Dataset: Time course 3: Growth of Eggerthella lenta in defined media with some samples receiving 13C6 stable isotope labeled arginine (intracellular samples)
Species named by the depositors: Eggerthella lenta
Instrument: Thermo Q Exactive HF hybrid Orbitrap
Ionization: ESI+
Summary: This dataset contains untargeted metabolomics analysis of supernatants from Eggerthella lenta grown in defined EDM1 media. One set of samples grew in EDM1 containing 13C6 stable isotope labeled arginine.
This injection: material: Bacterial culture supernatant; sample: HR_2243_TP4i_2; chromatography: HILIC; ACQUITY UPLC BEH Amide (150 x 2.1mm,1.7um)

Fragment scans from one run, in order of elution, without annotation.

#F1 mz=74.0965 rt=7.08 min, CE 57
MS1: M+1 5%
74.0601 1; 74.0966 100

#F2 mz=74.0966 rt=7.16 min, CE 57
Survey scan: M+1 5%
74.0787 21; 74.0965 100

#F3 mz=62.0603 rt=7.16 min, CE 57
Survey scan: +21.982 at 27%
50.1205 13; 51.3926 14; 52.1858 14; 52.2090 16; 53.0280 13; 53.3770 15; 53.9716 13; 58.1767 15; 60.2406 16; 62.0602 100

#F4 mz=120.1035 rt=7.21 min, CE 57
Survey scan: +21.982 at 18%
53.0389 2; 56.0498 4; 74.0787 100; 91.0543 3; 93.0702 3; 95.0493 3; 102.0930 5; 103.0544 16; 120.1034 11

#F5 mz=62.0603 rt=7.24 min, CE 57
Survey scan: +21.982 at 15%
50.5049 46; 62.0602 100

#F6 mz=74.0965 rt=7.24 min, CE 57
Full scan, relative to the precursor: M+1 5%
56.0497 1; 74.0965 100

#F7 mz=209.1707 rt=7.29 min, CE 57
61.0592 23; 74.0787 100; 117.1037 2; 149.1190 21; 192.1440 8; 209.1706 53

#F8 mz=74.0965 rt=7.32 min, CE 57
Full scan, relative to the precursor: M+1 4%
56.0497 1; 74.0965 100

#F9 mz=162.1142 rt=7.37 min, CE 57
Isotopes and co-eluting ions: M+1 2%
72.0631 2; 74.0787 100; 115.1053 29; 120.1035 9; 162.1141 81

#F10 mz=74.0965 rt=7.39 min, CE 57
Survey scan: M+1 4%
56.0498 1; 74.0966 100

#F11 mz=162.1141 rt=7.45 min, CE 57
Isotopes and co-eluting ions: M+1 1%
72.0631 2; 74.0787 96; 115.1052 32; 120.1036 10; 162.1141 100

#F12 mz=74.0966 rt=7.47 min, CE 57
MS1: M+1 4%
56.0497 1; 74.0965 100

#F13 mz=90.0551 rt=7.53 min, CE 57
72.0810 100

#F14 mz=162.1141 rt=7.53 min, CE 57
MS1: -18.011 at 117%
74.0786 88; 115.1052 32; 120.1033 11; 162.1142 100

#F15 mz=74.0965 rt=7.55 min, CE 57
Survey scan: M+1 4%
56.0498 1; 74.0965 100

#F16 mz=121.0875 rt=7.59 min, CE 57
74.0787 100; 121.0875 11

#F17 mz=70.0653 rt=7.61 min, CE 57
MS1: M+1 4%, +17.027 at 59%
68.0497 2; 70.0653 100

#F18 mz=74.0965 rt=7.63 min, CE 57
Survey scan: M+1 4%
72.0632 1; 74.0966 100

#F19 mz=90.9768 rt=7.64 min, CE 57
62.3184 93; 83.2834 100

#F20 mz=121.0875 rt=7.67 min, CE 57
74.0787 100; 121.0874 9

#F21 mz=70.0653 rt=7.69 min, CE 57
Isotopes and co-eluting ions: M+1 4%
68.0497 2; 70.0653 100

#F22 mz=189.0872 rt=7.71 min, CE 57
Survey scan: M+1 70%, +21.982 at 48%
74.0787 11; 84.0445 86; 130.0501 100; 172.0596 11

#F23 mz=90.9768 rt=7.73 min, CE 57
62.0060 50; 65.0388 100; 86.1209 65

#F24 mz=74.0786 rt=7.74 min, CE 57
56.0496 2; 72.0629 2; 74.0787 100

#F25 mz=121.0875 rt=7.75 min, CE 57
74.0787 100; 121.0875 14

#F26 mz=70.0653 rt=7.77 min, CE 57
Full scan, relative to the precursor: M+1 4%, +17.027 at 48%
68.0497 2; 70.0653 100

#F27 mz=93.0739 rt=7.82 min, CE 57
51.9293 86; 56.1179 100; 68.1058 80

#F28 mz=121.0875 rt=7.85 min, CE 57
74.0787 100; 121.0876 13

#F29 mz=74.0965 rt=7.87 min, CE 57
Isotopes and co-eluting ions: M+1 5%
56.0497 1; 74.0966 100

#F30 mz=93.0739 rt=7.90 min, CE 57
69.7594 100; 77.7352 99

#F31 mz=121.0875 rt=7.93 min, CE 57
74.0787 100; 93.0449 2; 103.0546 3; 104.0576 2; 121.0874 14

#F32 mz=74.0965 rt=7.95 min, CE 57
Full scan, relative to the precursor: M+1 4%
56.0496 1; 74.0965 100

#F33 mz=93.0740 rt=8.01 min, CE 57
56.4675 100; 57.3946 69; 68.8813 78; 79.0126 86

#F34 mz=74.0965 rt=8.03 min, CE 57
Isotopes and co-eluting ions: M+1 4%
56.0499 1; 74.0965 100

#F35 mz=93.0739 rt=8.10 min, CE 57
55.4888 100; 64.4104 98

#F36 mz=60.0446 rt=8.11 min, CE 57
60.0446 100; 60.0556 22; 60.0640 17; 60.0810 3

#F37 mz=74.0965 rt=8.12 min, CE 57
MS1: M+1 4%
56.0498 1; 74.0965 100

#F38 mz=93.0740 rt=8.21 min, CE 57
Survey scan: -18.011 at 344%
58.5376 75; 64.4379 100; 74.6423 80; 79.7585 76; 79.8577 75

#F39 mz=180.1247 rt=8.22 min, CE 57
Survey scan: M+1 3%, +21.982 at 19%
74.0787 100; 116.0893 40; 121.0876 7; 133.1162 4; 180.1248 7

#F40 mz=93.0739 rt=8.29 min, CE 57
52.2312 86; 66.5662 100; 70.8795 83

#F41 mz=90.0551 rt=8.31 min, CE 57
72.0810 100; 90.0556 55

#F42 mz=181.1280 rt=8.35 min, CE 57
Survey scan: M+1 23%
74.0787 100; 75.0628 11; 75.0757 11; 76.0305 6; 120.1036 65; 121.0874 22; 121.1003 17; 163.1172 9; 164.1019 21; 181.1283 8

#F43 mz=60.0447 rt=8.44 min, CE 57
60.0447 100; 60.0556 20; 60.0640 16; 60.0810 3

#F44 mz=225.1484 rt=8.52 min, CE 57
61.0592 23; 74.0787 100; 117.1038 5; 121.0875 18; 135.1145 8; 164.1127 8; 165.0970 6; 181.1393 71; 208.1218 14; 225.1484 54

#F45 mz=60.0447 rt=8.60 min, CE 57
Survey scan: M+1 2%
60.0447 100; 60.0809 1

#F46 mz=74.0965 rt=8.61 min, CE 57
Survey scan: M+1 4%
56.0498 1; 74.0966 100

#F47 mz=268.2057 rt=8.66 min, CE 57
60.0567 4; 72.0711 4; 90.0949 23; 102.0714 6; 130.0936 4; 132.1095 51; 160.1325 3; 205.1894 4; 221.1838 40; 268.2059 100

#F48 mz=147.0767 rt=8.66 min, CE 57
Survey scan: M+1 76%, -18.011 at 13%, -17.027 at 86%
64.9275 64; 84.0446 100; 123.9645 90; 130.0501 24

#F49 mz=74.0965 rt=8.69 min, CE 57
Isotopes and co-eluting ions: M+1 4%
56.0498 1; 74.0966 100

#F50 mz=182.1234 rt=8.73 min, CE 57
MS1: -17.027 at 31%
74.0787 100; 118.0879 40; 119.0718 6; 120.1035 8; 121.0875 5; 165.0968 55; 182.1232 3

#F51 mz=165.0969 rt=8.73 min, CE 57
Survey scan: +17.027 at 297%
74.0787 100; 90.0737 3; 118.0879 56; 119.0719 11; 120.1036 5; 121.0875 2; 165.0969 19

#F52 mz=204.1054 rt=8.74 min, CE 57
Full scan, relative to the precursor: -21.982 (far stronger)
51.0246 1; 51.0270 2; 142.0855 2; 143.0697 25; 158.0806 32; 160.0962 11; 186.0947 2; 187.0788 24; 204.1055 100

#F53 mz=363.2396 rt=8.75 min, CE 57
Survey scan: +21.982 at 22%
74.0787 86; 118.0879 34; 119.0720 5; 120.1042 7; 121.0877 5; 165.0969 67; 182.1234 100; 218.0598 4

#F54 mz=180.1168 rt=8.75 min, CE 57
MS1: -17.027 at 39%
73.0753 100; 74.0787 63; 116.0812 43; 117.0650 7; 117.0845 31; 118.0687 5; 119.1003 9; 120.0842 7; 163.0901 69; 164.0935 22

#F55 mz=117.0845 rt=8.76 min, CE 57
71.0687 5; 72.0630 3; 72.0809 2; 73.0753 8; 74.0787 100; 89.0702 6; 117.0845 14

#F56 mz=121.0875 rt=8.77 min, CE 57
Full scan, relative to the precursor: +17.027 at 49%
74.0787 100; 121.0876 12

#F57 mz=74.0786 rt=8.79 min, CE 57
56.0125 1; 56.0498 1; 57.0523 1; 72.0630 2; 74.0787 100

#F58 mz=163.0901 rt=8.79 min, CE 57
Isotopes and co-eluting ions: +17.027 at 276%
72.0720 4; 73.0753 94; 74.0787 100; 116.0812 37; 117.0653 8; 117.0845 35; 118.0684 7; 119.1003 4; 120.1035 12; 163.0901 13

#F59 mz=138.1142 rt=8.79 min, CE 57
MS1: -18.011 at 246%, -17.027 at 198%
74.0787 100; 109.0521 4; 110.0601 3; 120.1037 2; 121.0876 19

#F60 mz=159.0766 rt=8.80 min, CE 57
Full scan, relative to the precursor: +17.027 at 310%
53.0389 10; 54.0422 9; 70.0653 100; 95.0493 8; 96.0525 18; 113.0711 39; 114.0551 7; 114.0744 6; 142.0041 9; 159.0767 11

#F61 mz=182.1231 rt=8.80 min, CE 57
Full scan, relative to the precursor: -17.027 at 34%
74.0787 100; 118.0879 44; 119.0718 6; 120.1036 9; 121.0876 6; 165.0968 63; 182.1233 3

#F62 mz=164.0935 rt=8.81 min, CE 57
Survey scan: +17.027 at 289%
73.0753 7; 74.0787 100; 89.0704 2; 117.0845 42; 118.0686 8; 118.0878 4; 120.1034 4; 164.0934 13

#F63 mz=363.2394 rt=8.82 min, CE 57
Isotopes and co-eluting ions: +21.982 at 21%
74.0787 95; 118.0879 32; 118.1165 3; 119.0720 7; 120.1034 7; 121.0875 5; 165.0968 74; 182.1234 100; 218.0625 8; 262.3216 4

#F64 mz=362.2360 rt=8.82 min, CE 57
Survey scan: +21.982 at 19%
74.0787 100; 117.0845 15; 118.0883 18; 120.1037 6; 164.0937 29; 165.0969 33; 181.1201 38; 182.1233 42; 235.9276 4; 303.7585 4

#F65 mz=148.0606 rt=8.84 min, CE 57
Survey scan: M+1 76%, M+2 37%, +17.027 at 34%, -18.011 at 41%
56.0497 12; 74.0787 20; 78.9904 4; 84.0446 100; 102.0551 20; 104.8910 5; 120.1032 10; 130.0502 10

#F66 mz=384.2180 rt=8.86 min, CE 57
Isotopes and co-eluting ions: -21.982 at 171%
143.0691 8; 157.0771 9; 158.0804 9; 203.1018 98; 204.1055 100; 292.3637 5

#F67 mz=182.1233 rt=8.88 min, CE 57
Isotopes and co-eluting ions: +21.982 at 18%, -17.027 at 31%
74.0787 100; 118.0879 41; 119.0720 7; 120.1036 10; 121.0876 6; 165.0968 62; 182.1229 3

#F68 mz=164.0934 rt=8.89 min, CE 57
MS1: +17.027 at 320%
73.0753 7; 74.0787 100; 89.0703 3; 117.0845 36; 118.0685 8; 118.0878 5; 120.1034 4; 164.0935 10

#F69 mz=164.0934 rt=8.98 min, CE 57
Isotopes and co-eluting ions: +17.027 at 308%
73.0753 6; 74.0787 100; 89.0705 3; 117.0845 38; 118.0686 7; 118.0880 6; 120.1035 4; 164.0936 11

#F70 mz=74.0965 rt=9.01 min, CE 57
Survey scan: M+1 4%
56.0497 1; 74.0966 100

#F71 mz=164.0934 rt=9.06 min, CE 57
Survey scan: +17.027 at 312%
73.0754 7; 74.0787 100; 117.0846 40; 118.0687 9; 118.0877 7; 119.0719 2; 120.1034 5; 121.0874 2; 164.0935 15

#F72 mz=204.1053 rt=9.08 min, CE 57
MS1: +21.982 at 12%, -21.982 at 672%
143.0700 25; 158.0809 31; 160.0968 10; 187.0778 24; 204.1054 100

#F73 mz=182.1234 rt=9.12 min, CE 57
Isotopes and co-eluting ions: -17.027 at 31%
74.0787 100; 118.0880 40; 119.0719 6; 120.1037 9; 121.0881 6; 165.0969 70; 182.1233 5

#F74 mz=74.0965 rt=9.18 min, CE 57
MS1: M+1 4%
56.0498 1; 74.0965 100

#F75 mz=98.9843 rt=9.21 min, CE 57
98.9844 100; 99.0917 1

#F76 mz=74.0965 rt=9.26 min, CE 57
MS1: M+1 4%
56.0498 1; 74.0965 100

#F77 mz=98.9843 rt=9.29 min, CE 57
98.9844 100

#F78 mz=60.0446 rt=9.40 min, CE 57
53.4750 1; 60.0447 100

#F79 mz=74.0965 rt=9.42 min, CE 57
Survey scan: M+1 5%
56.0496 1; 74.0966 100

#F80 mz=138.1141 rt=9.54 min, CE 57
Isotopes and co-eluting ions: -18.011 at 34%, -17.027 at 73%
74.0786 100; 120.1035 2; 121.0875 16

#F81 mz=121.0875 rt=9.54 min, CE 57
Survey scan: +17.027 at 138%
74.0787 100; 121.0876 13

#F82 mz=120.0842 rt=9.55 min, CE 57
73.0753 12; 74.0787 100; 102.0929 4

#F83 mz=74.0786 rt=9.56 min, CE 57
72.0630 2; 74.0786 100

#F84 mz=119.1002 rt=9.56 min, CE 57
72.0720 5; 73.0753 69; 74.0787 100; 101.0896 3; 102.0929 5; 119.1001 7

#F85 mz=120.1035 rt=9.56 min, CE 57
73.0753 11; 74.0787 100; 102.0929 4; 120.1036 11

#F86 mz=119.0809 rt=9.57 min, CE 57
72.0720 10; 73.0753 100; 74.0786 49; 91.0544 2; 101.0896 6

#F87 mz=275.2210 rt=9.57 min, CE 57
74.0786 100; 120.1031 14; 121.0871 40; 138.1143 73

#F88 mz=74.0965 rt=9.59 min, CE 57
72.0630 100

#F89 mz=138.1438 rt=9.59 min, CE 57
74.0786 100; 120.1038 3; 121.0875 20

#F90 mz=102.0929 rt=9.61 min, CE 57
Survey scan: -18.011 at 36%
56.0497 8; 58.0654 2; 59.0598 2; 60.0811 3; 72.0630 7; 74.0787 100; 85.0663 4; 86.0664 4; 102.0929 91

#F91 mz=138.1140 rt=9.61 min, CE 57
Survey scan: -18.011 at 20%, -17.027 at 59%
74.0787 100; 120.1030 3; 121.0875 20

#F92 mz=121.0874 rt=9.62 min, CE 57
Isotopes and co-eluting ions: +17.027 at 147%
74.0786 100; 121.0875 13

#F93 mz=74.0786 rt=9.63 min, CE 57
72.0631 2; 74.0787 100

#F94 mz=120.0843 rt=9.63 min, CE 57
73.0753 10; 74.0787 100; 102.0929 5

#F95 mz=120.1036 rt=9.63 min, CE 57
73.0753 10; 74.0787 100; 102.0929 4; 120.1035 10

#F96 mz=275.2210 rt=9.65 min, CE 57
57.9371 18; 74.0788 100; 102.0296 16; 104.8910 16; 121.0875 30; 138.1141 79

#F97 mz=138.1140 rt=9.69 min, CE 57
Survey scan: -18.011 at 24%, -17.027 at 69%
74.0787 100; 121.0875 19

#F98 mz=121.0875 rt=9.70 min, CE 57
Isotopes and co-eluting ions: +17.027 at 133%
74.0787 100; 121.0875 13

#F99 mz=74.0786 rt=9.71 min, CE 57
56.0125 1; 56.0496 2; 72.0631 2; 74.0787 100

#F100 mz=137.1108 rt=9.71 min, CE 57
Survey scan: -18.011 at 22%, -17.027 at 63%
73.0753 44; 74.0786 100; 120.0844 10; 121.0875 16
